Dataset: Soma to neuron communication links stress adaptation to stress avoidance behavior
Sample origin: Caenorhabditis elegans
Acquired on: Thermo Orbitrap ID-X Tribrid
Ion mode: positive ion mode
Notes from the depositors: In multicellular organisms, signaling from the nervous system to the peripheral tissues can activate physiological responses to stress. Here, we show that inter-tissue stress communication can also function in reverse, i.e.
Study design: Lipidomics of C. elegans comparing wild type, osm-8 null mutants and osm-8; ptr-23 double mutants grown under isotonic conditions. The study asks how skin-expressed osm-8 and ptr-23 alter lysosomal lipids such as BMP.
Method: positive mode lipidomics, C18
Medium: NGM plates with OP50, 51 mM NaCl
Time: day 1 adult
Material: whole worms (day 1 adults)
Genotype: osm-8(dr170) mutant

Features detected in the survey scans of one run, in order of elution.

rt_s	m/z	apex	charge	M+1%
278	1222.7590	1.1e5	-	-
278	402.3214	1.0e5	-	-
279	474.3138	7.8e5	-	-
279	519.3713	7.4e5	1	27
279	561.4181	2.9e5	-	-
279	532.3663	2.5e5	-	-
279	385.2375	2.3e5	-	-
279	491.3405	2.2e5	-	-
279	367.2268	1.6e5	-	-
279	742.5018	1.4e5	-	-
279	510.4881	8.4e4	-	-
279	546.3637	8.3e4	-	-
281	902.3943	8.5e5	1	61
281	812.5437	3.2e5	-	-
281	885.3669	3.1e5	-	-
281	628.1948	2.8e5	1	41
281	930.4255	2.2e5	-	-
282	836.5434	3.0e5	-	-
282	730.5024	1.1e5	-	-
284	635.4105	2.4e5	-	-
284	815.5066	9.1e4	-	-
284	456.4047	8.9e4	-	-
285	718.5015	1.3e5	-	-
285	526.4452	1.2e5	-	-
285	790.5591	1.1e5	-	-
285	847.2110	1.1e5	-	-
285	386.2173	8.4e4	-	-
287	672.4326	7.7e5	1	30
287	457.2867	3.2e5	-	-
287	818.5325	2.7e5	1	57
287	846.8766	1.5e5	-	-
288	616.0500	6.9e5	3	134
288	780.5171	2.3e5	1	47
288	1269.8123	1.7e5	-	-
288	465.4303	9.5e4	-	-
288	1171.7469	8.8e4	1	110
290	816.5751	5.3e5	1	48
290	676.9334	4.6e5	2	71
290	395.3883	2.4e5	1	29
290	1352.8606	2.1e5	1	93
